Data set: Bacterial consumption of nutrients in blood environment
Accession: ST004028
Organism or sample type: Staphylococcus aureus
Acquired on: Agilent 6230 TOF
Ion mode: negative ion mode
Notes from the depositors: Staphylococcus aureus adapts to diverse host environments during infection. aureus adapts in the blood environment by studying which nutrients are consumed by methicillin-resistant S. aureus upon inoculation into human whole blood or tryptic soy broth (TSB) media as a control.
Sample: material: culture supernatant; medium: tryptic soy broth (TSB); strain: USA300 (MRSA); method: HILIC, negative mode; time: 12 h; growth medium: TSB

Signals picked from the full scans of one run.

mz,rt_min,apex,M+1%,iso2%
428.214,8.70,7.6e3,-,-
210.066,8.70,5.6e3,-,-
341.181,8.72,1.2e4,-,-
568.309,8.72,5.8e3,-,-
1141.764,8.73,7.5e3,85,-
672.335,8.75,2.3e4,-,-
756.296,8.75,2.1e4,45,-
668.344,8.75,7.4e3,-,-
650.515,8.77,1.3e4,-,-
90.137,8.77,5.9e3,-,-
1035.780,8.77,5.6e3,-,-
342.180,8.77,5.2e3,-,-
252.145,8.80,2.4e4,-,-
673.338,8.80,9.7e3,-,-
367.140,8.83,1.3e4,-,-
228.097,8.85,2.2e4,-,-
526.156,8.85,1.2e4,35,-
740.323,8.85,1.1e4,45,-
587.130,8.85,6.8e3,-,-
480.131,8.88,4.6e4,20,-
488.199,8.88,2.7e4,29,-
232.092,8.90,1.8e4,-,-
251.099,8.90,8.1e3,-,-
510.181,8.90,7.9e3,-,-
136.987,8.90,7.6e3,-,-
519.241,8.93,9.4e3,-,-
326.077,8.93,7.9e3,-,-
208.082,8.93,5.9e3,-,-
394.062,8.93,5.6e3,-,-
203.102,8.93,5.5e3,-,-
157.010,8.95,7.1e3,-,-
394.064,8.97,6.0e3,-,-
331.003,8.98,1.4e4,-,-
333.010,8.98,1.0e4,-,-
608.340,8.98,7.5e3,45,-
86.987,8.98,7.2e3,-,-
141.922,8.98,6.4e3,-,-
298.009,9.00,8.4e3,-,-
196.025,9.00,5.9e3,-,-
178.070,9.00,5.2e3,-,-
